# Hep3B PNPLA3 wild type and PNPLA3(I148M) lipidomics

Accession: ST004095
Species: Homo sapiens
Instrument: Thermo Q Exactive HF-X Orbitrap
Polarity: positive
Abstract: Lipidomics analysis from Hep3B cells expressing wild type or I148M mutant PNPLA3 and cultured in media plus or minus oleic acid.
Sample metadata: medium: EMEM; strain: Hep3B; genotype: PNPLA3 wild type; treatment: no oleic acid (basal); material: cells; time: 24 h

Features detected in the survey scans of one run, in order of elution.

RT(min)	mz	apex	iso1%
19.30	671.5028	1.1e6	-
19.30	1267.1585	1.0e6	101
19.30	551.5026	1.0e6	-
19.30	739.5700	9.6e5	58
19.30	399.2518	9.6e5	-
19.30	645.4897	7.3e5	-
19.30	958.7852	7.1e5	92
19.30	523.3779	6.4e5	-
19.30	1682.4096	5.5e5	69
19.32	1407.0038	1.4e6	87
19.32	861.6952	5.4e5	-
19.33	949.7256	3.0e6	65
19.33	975.7408	1.4e6	70
19.33	965.6991	9.0e5	90
19.33	892.7949	7.8e5	73
19.33	1000.8000	6.0e5	-
19.33	1436.0314	5.8e5	-
19.35	996.8004	3.7e6	95
19.35	1497.0510	3.7e6	79
19.35	1433.0203	3.5e6	96
19.35	536.4369	6.5e5	-
19.35	991.7146	5.6e5	-
19.35	1566.4148	5.2e5	-
19.35	866.7784	5.0e5	-
19.35	1239.1297	5.0e5	-
19.36	900.7612	8.3e5	61
19.38	862.7472	1.2e6	62
19.39	785.6621	4.9e6	59
19.39	811.6779	4.7e6	61
19.39	1459.0358	4.7e6	76
19.39	941.6993	1.9e6	62
19.39	535.4713	1.8e6	42
19.39	827.6518	1.5e6	52
19.39	1435.0262	1.5e6	-
19.39	495.4406	1.1e6	-
19.39	561.4872	1.0e6	59
19.39	986.8843	7.0e5	-
19.39	938.7845	6.3e5	61
19.39	1415.9921	5.7e5	-
19.41	856.7386	4.9e6	62
19.41	915.6834	3.3e6	74
19.41	801.6365	1.5e6	69
19.41	836.7294	1.3e6	57
19.41	509.4562	1.1e6	-
19.41	563.5025	1.1e6	-
19.41	1658.4326	7.8e5	-
19.41	1722.4627	6.4e5	-
19.41	595.4714	6.0e5	-
19.41	1442.0064	5.8e5	-
19.41	1683.4428	5.3e5	94
19.42	889.6671	2.5e6	73
19.42	523.4720	1.7e6	-
19.42	950.7771	1.7e6	77
19.42	759.6425	1.3e6	-
19.42	507.4401	1.2e6	37
19.42	976.7959	1.0e6	-
19.42	623.5026	8.8e5	-
19.42	481.4247	7.9e5	-
19.42	1608.4158	5.3e5	-
19.43	911.7662	1.9e6	74
19.43	924.7722	1.5e6	57
19.43	778.7639	9.1e5	-
19.43	468.3889	6.6e5	-
19.43	804.7794	6.4e5	-
19.43	937.7878	6.3e5	-
19.43	545.4560	6.1e5	-
19.45	551.5028	7.2e5	-
19.46	726.6903	6.5e5	-
19.46	533.4560	5.9e5	-
19.46	1006.8629	5.6e5	-
19.48	730.6585	1.1e6	-
19.48	759.6728	1.0e6	-
19.48	1485.0513	8.8e5	108
19.48	913.7258	7.5e5	59
19.48	490.4978	5.0e5	-
19.49	837.6937	2.8e6	62
19.49	951.7405	2.3e6	72
19.49	1023.8183	2.0e6	44
19.49	1022.8162	1.6e6	-
19.49	967.7139	1.1e6	78
19.49	1368.9892	8.9e5	80
19.49	687.5683	5.8e5	-
19.51	996.8007	6.6e6	71
19.51	369.3512	4.6e6	29
19.51	1565.4133	2.3e6	103
19.51	682.6135	1.7e6	-
19.51	863.7093	1.6e6	57
19.51	970.8382	1.1e6	-
19.51	887.7093	9.7e5	62
19.51	853.6675	9.1e5	61
19.51	1548.3847	9.1e5	100
19.51	1001.7566	6.9e5	-
19.51	709.6227	6.7e5	-
19.51	888.7637	6.3e5	67
19.51	1529.4200	5.2e5	-
19.51	932.7694	5.1e5	-
19.51	977.8016	4.9e5	-
19.52	925.7247	5.2e6	57
19.52	1395.0058	4.6e6	85
19.52	516.5138	9.3e5	-
